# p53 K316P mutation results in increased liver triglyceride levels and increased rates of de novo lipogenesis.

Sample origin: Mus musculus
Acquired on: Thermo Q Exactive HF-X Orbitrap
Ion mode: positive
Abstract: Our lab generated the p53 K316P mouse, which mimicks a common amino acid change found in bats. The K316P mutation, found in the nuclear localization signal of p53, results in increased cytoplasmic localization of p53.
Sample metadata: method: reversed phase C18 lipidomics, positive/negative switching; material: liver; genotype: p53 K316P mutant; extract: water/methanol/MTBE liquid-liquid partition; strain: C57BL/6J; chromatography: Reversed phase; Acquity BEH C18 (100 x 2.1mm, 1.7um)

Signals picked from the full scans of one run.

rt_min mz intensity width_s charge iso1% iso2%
12.52 810.6605 4.5e6 8 1 59 -
12.52 832.6785 3.0e6 5 - - -
12.52 828.6467 2.0e6 8 - - -
12.52 767.6182 1.7e6 5 - - -
12.52 939.7281 1.5e6 22 - - -
12.52 687.6294 1.4e6 13 - - -
12.52 388.3941 1.4e6 79 - - -
12.54 650.6450 2.5e7 7 1 43 11
12.54 1176.8586 1.3e7 5 1 79 34
12.54 608.6712 1.1e7 7 1 43 -
12.54 1592.4425 3.4e6 5 1 92 76
12.54 662.5420 2.8e6 14 - - -
12.54 1590.4412 2.0e6 5 - - -
12.54 899.7932 1.3e6 23 - - -
12.54 580.5382 1.3e6 25 - - -
12.54 645.5446 1.0e6 18 - - -
12.54 886.6966 8.0e5 11 - - -
12.54 209.1077 7.2e5 19 - - -
12.56 672.6272 1.8e7 5 1 44 10
12.56 312.3628 9.7e5 53 - - -
12.56 654.5666 8.3e5 16 - - -
12.56 531.2585 7.8e5 10 - - -
12.56 1036.7730 6.7e5 7 - - -
12.58 201.1640 2.6e7 7 1 16 -
12.58 1071.9094 1.9e7 7 1 83 30
12.58 227.1797 1.4e7 7 1 19 -
12.58 525.4673 1.2e7 7 1 37 -
12.58 214.1719 8.1e6 7 1 18 -
12.58 663.4543 6.9e6 14 - - -
12.58 239.1797 6.3e6 7 - - -
12.58 200.1517 5.9e6 7 - - -
12.58 254.2030 5.9e6 7 1 22 -
12.58 211.1485 4.9e6 7 - - -
12.58 861.7418 4.4e6 8 - - -
12.58 241.1954 3.7e6 7 - - -
12.58 226.1720 2.5e6 7 - - -
12.58 619.5287 2.4e6 15 1 38 -
12.58 225.1642 2.3e6 7 - - -
12.58 215.1800 1.9e6 7 - - -
12.58 745.6320 1.4e6 19 - - -
12.58 200.1564 1.3e6 6 - - -
12.58 607.3916 1.3e6 11 - - -
12.58 643.5276 1.3e6 14 - - -
12.58 290.2691 1.1e6 49 - - -
12.58 327.2533 9.9e5 8 - - -
12.58 358.3685 9.2e5 23 - - -
12.58 841.6330 8.7e5 10 - - -
12.58 226.2167 7.6e5 15 - - -
12.58 706.5052 6.9e5 6 - - -
12.61 365.2780 2.1e6 11 - - -
12.61 524.4584 1.9e6 11 - - -
12.61 365.1059 1.7e6 36 - - -
12.61 537.4887 1.1e6 26 - - -
12.61 592.5022 9.2e5 20 - - -
12.61 393.3090 8.9e5 15 - - -
12.61 587.4679 8.6e5 12 - - -
12.61 563.4664 5.6e5 5 - - -
12.63 624.6295 1.8e7 7 1 45 9
12.63 722.6300 1.1e7 6 1 51 14
12.63 851.6994 1.0e7 11 1 57 -
12.63 606.6189 9.5e6 6 1 42 -
12.63 727.5859 7.5e6 6 1 52 12
12.63 690.6377 5.5e6 7 1 45 -
12.63 684.6290 4.0e6 6 - - -
12.63 644.6348 3.3e6 8 1 40 -
12.63 748.6447 3.1e6 8 1 49 -
12.63 804.6835 3.1e6 7 - - -
12.63 716.6538 3.0e6 7 1 52 -
12.63 449.3625 2.7e6 6 - - -
12.63 696.6139 2.6e6 11 1 51 -
12.63 425.3630 2.2e6 7 - - -
12.63 701.5704 2.2e6 8 1 32 -
12.63 675.5544 2.0e6 12 1 46 -
12.63 753.6009 2.0e6 8 - - -
12.63 746.6659 1.6e6 6 - - -
12.63 397.3320 1.0e6 10 - - -
12.63 633.5078 9.3e5 16 - - -
12.63 283.2635 9.3e5 50 - - -
12.63 563.5042 7.5e5 16 - - -
12.63 311.2946 6.1e5 11 - - -
12.65 895.7373 2.3e7 7 1 60 -
12.65 855.7447 1.2e7 8 1 59 -
12.65 921.7520 9.3e6 10 1 58 17
12.65 668.6558 7.2e6 10 1 50 -
12.65 881.7605 6.8e6 15 1 70 23
12.65 886.7511 6.6e6 16 1 67 -
12.65 911.7073 4.2e6 8 1 78 32
12.65 916.7941 3.6e6 21 1 54 -
12.65 676.6602 2.9e6 8 1 48 -
12.65 938.7266 2.6e6 12 - - -
12.65 706.6710 2.4e6 8 1 55 -
12.65 937.7250 1.9e6 10 - - -
12.65 536.5771 1.6e6 6 - - -
12.65 933.6944 1.6e6 8 - - -
12.65 744.5544 1.4e6 20 - - -
12.65 774.6625 1.3e6 18 - - -
12.65 652.5381 1.1e6 40 - - -
12.65 770.5626 9.2e5 22 - - -
12.65 1168.8508 8.8e5 19 - - -
12.65 1468.0011 7.4e5 14 - - -
12.65 630.5551 6.9e5 15 - - -
12.68 1294.2357 9.2e6 5 1 88 -
12.68 912.7661 6.5e6 14 1 65 -
12.68 964.7415 5.9e6 12 1 73 -
12.68 891.7064 5.9e6 15 1 61 -
12.68 869.7218 5.5e6 14 1 60 -
12.68 918.7252 3.2e6 14 - - -
12.68 613.4831 3.0e6 10 1 52 -
12.68 862.6940 2.9e6 23 1 56 -
12.68 907.6800 1.7e6 20 1 57 -
12.68 969.6960 1.7e6 11 - - -
12.68 764.5731 1.6e6 48 - - -
12.68 792.5556 1.4e6 37 - - -
12.68 619.3116 1.0e6 20 - - -
12.68 626.5227 9.7e5 12 - - -
12.68 741.6794 9.3e5 23 - - -
12.68 959.7084 9.1e5 10 - - -
12.68 985.6738 8.2e5 7 - - -
12.68 575.2845 7.6e5 8 - - -
12.70 264.2690 2.3e7 7 1 18 -
12.70 600.6089 2.0e7 5 1 43 10
12.70 760.6462 1.5e7 7 1 49 -
12.70 765.6031 8.9e6 7 1 52 -
12.70 674.5834 8.3e6 8 1 47 -
12.70 786.6622 5.4e6 8 - - -
12.70 813.6873 5.1e6 14 - - -
12.70 588.6088 3.6e6 7 - - -
12.70 1014.7556 3.3e6 5 1 70 -
12.70 791.6175 3.3e6 8 1 52 -
12.70 642.6385 2.7e6 8 1 52 -
12.70 723.7348 2.6e6 5 - - -
12.70 395.3527 2.5e6 5 - - -
12.70 250.2532 2.2e6 5 - - -
12.70 910.7517 1.3e6 23 - - -
12.70 565.5202 1.1e6 16 - - -
12.70 1798.2277 7.3e5 10 - - -
12.72 607.5671 2.5e7 8 1 42 9
12.72 620.7077 1.4e7 5 1 46 -
12.72 647.5596 1.3e7 10 1 42 10
12.72 906.7723 2.2e6 15 1 82 36
12.72 898.7882 2.0e6 61 - - -
12.72 642.6046 1.9e6 8 - - -
12.72 813.5506 1.3e6 25 - - -
12.72 663.5348 1.1e6 7 - - -
12.72 867.6501 1.1e6 16 - - -
12.72 655.5689 9.8e5 22 - - -
12.72 340.2933 9.6e5 7 - - -
12.72 653.5496 9.4e5 20 - - -
12.72 837.5497 7.4e5 18 - - -
12.74 846.6962 2.4e7 7 1 53 35
12.74 914.7245 1.5e7 22 1 60 -
12.74 872.7119 1.3e7 7 1 56 -
12.74 633.5830 7.4e6 11 1 43 10
12.74 673.5757 6.8e6 8 - - -
12.74 808.7034 6.4e6 7 1 55 14
12.74 341.3056 5.7e6 10 1 24 -
12.74 919.6799 4.7e6 15 1 82 -
12.74 646.6505 3.1e6 5 - - -
12.74 798.6634 2.5e6 7 1 60 29
12.74 826.7177 2.2e6 5 1 61 -
12.74 698.6677 2.1e6 8 1 54 -
12.74 720.6512 1.8e6 7 - - -
12.74 935.6541 1.8e6 10 1 63 -
12.74 688.6241 1.5e6 10 - - -
12.74 631.5649 1.4e6 12 - - -
12.74 643.6068 1.3e6 8 - - -
12.74 803.6163 1.2e6 7 - - -
12.74 932.7878 1.1e6 12 1 78 -
12.74 1353.3557 8.9e5 7 1 97 -
12.74 639.4986 7.1e5 15 - - -
12.77 689.5706 6.2e6 19 1 42 -
12.77 628.5377 5.2e6 76 - - -
12.77 936.7669 4.4e6 8 1 64 -
12.77 369.3371 3.2e6 7 - - -
12.77 668.6202 2.7e6 7 - - -
12.77 905.7590 1.9e6 53 - - -
12.77 725.6068 1.9e6 6 - - -
12.77 308.2952 1.6e6 8 - - -
12.77 705.5439 1.4e6 15 - - -
12.77 962.7814 1.2e6 14 1 84 -
12.77 468.4138 1.2e6 6 - - -
12.77 496.4449 1.1e6 37 - - -
12.77 910.7010 1.1e6 10 - - -
12.77 935.7114 1.1e6 11 - - -
12.77 521.4572 1.0e6 18 - - -
12.79 608.6348 4.0e6 6 - - -
12.79 920.3135 2.6e6 6 1 85 70
12.79 1058.2974 1.5e6 6 - - -
12.79 940.7905 9.6e5 11 - - -
12.79 663.3378 8.6e5 22 - - -
12.81 1054.2994 4.4e6 6 1 104 108
12.81 893.6649 2.0e6 21 1 62 -
12.81 790.5357 9.9e5 25 - - -
12.84 741.6022 1.4e7 7 1 46 -
12.84 888.7095 7.0e6 12 1 65 -
12.84 439.3790 5.2e6 15 1 40 -
12.84 715.5880 4.6e6 15 1 49 -
12.84 767.6159 4.3e6 11 1 55 -
12.84 659.5957 3.9e6 6 - - -
12.84 694.6357 3.2e6 6 - - -
12.84 757.5752 3.2e6 7 - - -
12.84 397.3683 2.7e6 7 - - -
12.84 465.3950 2.7e6 8 - - -
12.84 1496.9686 2.7e6 10 - - -
12.84 1128.8555 2.7e6 8 1 86 -
12.84 899.7271 1.7e6 6 - - -
12.84 1463.9764 1.1e6 7 - - -
12.86 736.6460 2.7e7 7 1 52 15
12.86 990.7560 1.6e7 8 1 68 -
12.86 710.6298 1.1e7 16 1 55 -
12.86 762.6612 1.1e7 11 1 51 18
12.86 638.6452 9.5e6 5 1 45 -
12.86 463.3788 6.9e6 7 - - -
12.86 411.3472 6.8e6 16 1 26 -
12.86 911.6535 6.8e6 19 1 59 -
12.86 699.5929 5.9e6 8 1 50 -
12.86 874.7013 5.5e6 11 - - -
12.86 720.6871 5.4e6 7 1 48 -
12.86 437.3629 4.4e6 8 - - -
12.86 593.4575 4.1e6 7 - - -
12.86 1040.7711 4.1e6 5 - - -
12.86 491.4103 3.3e6 10 - - -
12.86 690.6771 3.1e6 5 - - -
12.86 995.7114 3.1e6 8 1 87 -
12.88 777.6190 2.7e7 5 1 58 20
12.88 603.4415 2.3e7 5 1 45 15
12.88 535.3790 2.0e7 5 1 36 -
12.88 945.6959 1.8e7 8 1 65 -
12.88 671.5043 1.8e7 5 1 52 22
12.88 659.5041 1.7e7 5 1 48 -
12.88 577.4258 1.6e7 5 1 42 -
12.88 467.3162 1.5e7 5 1 35 -
12.88 840.6884 1.3e7 5 1 65 25
12.88 591.4417 1.3e7 5 1 41 -
12.88 763.6036 1.2e7 5 1 63 -
12.88 739.5671 1.2e7 5 1 44 -
12.88 699.5358 1.1e7 5 1 50 -
12.88 509.3635 1.1e7 5 1 43 -
12.88 882.7310 1.1e7 5 1 69 31
12.88 896.7453 9.9e6 8 - - -
12.88 523.3793 9.4e6 5 1 35 -
12.88 599.5554 9.2e6 5 1 53 -
12.88 545.5087 8.8e6 5 1 41 -
12.88 237.1124 8.7e6 5 - - -
12.88 727.5660 8.3e6 5 1 56 -
12.88 441.3005 8.3e6 5 1 32 -
12.88 399.2535 8.2e6 5 - - -
12.88 839.6628 7.7e6 5 - - -
12.88 685.5194 7.7e6 5 - - -
12.88 455.3162 7.4e6 5 - - -
12.88 961.6696 7.2e6 8 1 61 -
12.88 854.7045 6.1e6 7 1 54 -
12.88 617.4574 5.7e6 5 - - -
12.88 862.7505 5.5e6 8 1 63 -
12.88 943.7461 5.3e6 10 1 42 -
12.88 331.1905 5.2e6 7 - - -
12.88 589.4256 5.0e6 5 - - -
12.88 507.3479 4.8e6 5 - - -
12.88 263.1281 4.7e6 5 - - -
12.88 373.2377 4.6e6 5 - - -
12.88 631.4728 4.5e6 5 - - -
12.88 477.4461 4.5e6 5 - - -
12.88 682.6705 4.5e6 8 1 45 -
12.88 521.3635 4.4e6 5 - - -
12.88 251.1280 4.4e6 5 - - -
12.88 575.4106 4.3e6 5 - - -
12.88 549.3946 4.2e6 5 - - -
12.88 481.3321 4.2e6 5 - - -
12.88 643.4724 4.1e6 5 - - -
12.88 868.7172 4.1e6 7 - - -
12.88 657.4884 4.0e6 5 - - -
12.88 231.1019 3.8e6 5 - - -
12.88 725.5508 3.5e6 5 - - -
12.88 563.4099 3.2e6 5 - - -
12.88 409.3831 3.2e6 5 - - -
12.88 453.3006 3.1e6 5 - - -
12.88 395.3675 3.1e6 5 - - -
12.88 428.2846 2.9e6 108 - - -
12.88 495.3473 2.8e6 7 - - -
12.88 463.4305 2.8e6 5 - - -
12.88 611.5569 2.8e6 5 - - -
12.88 439.2847 2.8e6 5 - - -
12.88 658.6509 2.7e6 8 - - -
12.88 387.2534 2.7e6 5 - - -
12.88 327.3050 2.7e6 5 - - -
12.88 235.0967 2.6e6 5 - - -
12.88 585.5398 2.3e6 5 - - -
12.88 567.4413 1.7e6 19 - - -
12.88 664.6616 1.7e6 5 - - -
12.88 745.5924 1.4e6 7 - - -
12.88 369.3522 1.1e6 27 - - -
12.91 865.7121 1.7e7 25 - - -
12.91 897.7533 1.1e7 16 - - -
12.91 867.7091 4.4e6 10 - - -
12.91 1086.7952 3.2e6 26 1 70 -
12.91 589.4833 2.9e6 18 1 40 -
12.91 885.6388 2.4e6 22 - - -
12.91 794.6365 2.2e6 19 - - -
12.91 830.6648 2.1e6 5 - - -
12.91 689.6439 1.8e6 7 - - -
12.91 836.5446 1.5e6 45 - - -
12.91 326.3783 1.4e6 80 - - -
12.91 766.5372 1.4e6 41 - - -
12.91 934.7510 1.3e6 14 - - -
12.93 893.7230 1.7e7 10 1 56 -
12.93 602.6238 1.6e7 5 1 48 -
12.93 282.2792 1.4e7 7 1 18 -
12.93 1467.2497 1.3e7 5 1 122 59
12.93 688.6006 1.2e7 7 1 44 -
12.93 737.7493 7.8e6 5 - - -
12.93 243.2877 6.4e6 182 - - -
12.93 751.7660 6.4e6 5 1 64 -
12.93 368.3889 6.2e6 4 - - -
12.93 656.6538 6.1e6 5 - - -
12.93 844.6522 1.8e6 26 - - -
12.95 888.7652 2.0e7 11 1 62 -
12.95 895.6794 1.9e7 16 1 60 -
12.95 662.6445 2.8e6 7 - - -
12.95 909.6928 2.8e6 11 1 60 -
12.95 813.5490 1.3e6 12 - - -
12.97 864.7087 2.6e7 25 - - -
12.97 684.6142 1.5e7 21 1 43 11
12.97 914.7806 9.2e6 14 1 69 -
12.97 869.6643 7.6e6 21 1 55 -
12.97 579.5349 6.4e6 11 1 45 -
12.97 712.6816 6.3e6 7 1 47 -
12.97 615.4988 6.1e6 15 1 40 -
12.97 819.6516 6.1e6 8 1 59 22
12.97 871.7365 4.8e6 15 - - -
12.97 920.7447 4.8e6 11 - - -
12.97 605.5506 4.3e6 45 1 41 -
12.97 519.4414 4.3e6 8 1 30 -
12.97 1395.9341 3.3e6 11 1 92 -
12.97 774.6623 3.1e6 8 1 58 -
12.97 517.4257 2.7e6 10 - - -
12.97 935.7100 2.2e6 7 - - -
12.97 1104.8035 2.1e6 20 - - -
12.97 1412.9593 1.6e6 5 - - -
12.97 694.6742 1.5e6 10 - - -
12.97 409.3315 1.3e6 11 - - -
12.97 886.6415 1.3e6 15 - - -
12.97 522.5979 1.1e6 41 - - -
13.00 937.6690 2.3e7 11 1 62 -
13.00 814.6935 1.9e7 19 - - -
13.00 900.7140 1.3e7 14 - - -
13.00 619.4726 1.0e7 11 1 42 -
13.00 1443.9302 3.3e6 8 1 85 -
13.00 1130.8555 1.6e6 5 - - -
13.02 1421.9499 1.7e7 8 1 91 -
13.02 1016.7709 1.6e7 7 1 75 -
13.02 987.6852 1.3e7 7 1 71 33
13.02 1438.9752 6.2e6 10 1 96 -
13.02 898.7518 4.4e6 14 1 30 -
13.02 338.3419 4.0e6 83 - - -
13.02 669.4886 3.7e6 7 - - -
13.02 923.7673 3.2e6 15 1 57 -
13.02 1042.7864 3.1e6 7 - - -
13.02 1001.8388 2.4e6 15 - - -
13.02 698.6283 1.9e6 12 - - -
13.02 1008.8021 1.5e6 8 - - -
13.02 1036.8340 1.3e6 10 - - -
13.04 602.5229 7.4e6 26 - - -
13.04 1488.9931 6.6e6 11 1 90 -
13.04 874.7870 6.3e6 57 - - -
13.04 1491.9180 5.5e6 7 1 100 -
13.04 724.6455 4.4e6 7 1 57 -
13.04 892.7946 4.3e6 7 1 51 -
13.04 857.7582 3.6e6 11 1 61 -
13.04 900.8016 3.3e6 57 1 50 -
13.04 883.7785 3.2e6 8 1 68 -
13.04 1513.9108 2.7e6 8 - - -
13.04 918.8059 2.4e6 14 1 83 -
13.04 873.7762 2.1e6 41 - - -
13.04 896.7756 2.0e6 5 - - -
13.04 1485.9182 1.8e6 7 1 90 -
13.04 848.6844 1.4e6 23 - - -
13.04 1105.8069 1.4e6 18 - - -
13.04 489.3944 1.3e6 10 - - -
13.04 904.8315 1.2e6 10 - - -
13.06 646.6497 2.0e7 12 1 52 -
13.06 750.6613 6.4e6 8 1 53 -
13.06 776.6765 3.7e6 14 - - -
13.06 862.6415 2.3e6 12 - - -
13.06 755.6163 2.0e6 5 - - -
13.06 958.7860 2.0e6 14 - - -
13.06 628.6392 1.9e6 10 - - -
13.06 1564.9300 1.7e6 5 - - -
13.06 899.7927 1.4e6 8 - - -
13.09 1519.9605 2.3e7 7 1 96 52
13.09 569.4565 1.8e7 15 1 42 -
13.09 887.6534 1.1e7 12 1 64 -
13.09 1129.3178 1.1e7 7 1 88 60
13.09 1128.3158 9.4e6 7 - - -
13.09 635.6530 7.3e6 5 - - -
13.09 704.6922 5.7e6 7 - - -
13.09 1541.9399 5.5e6 5 1 84 44
13.09 664.6593 3.5e6 11 1 42 -
13.09 994.3305 3.0e6 5 1 81 -
13.09 886.7484 2.7e6 12 1 54 -
13.09 910.7466 2.7e6 11 - - -
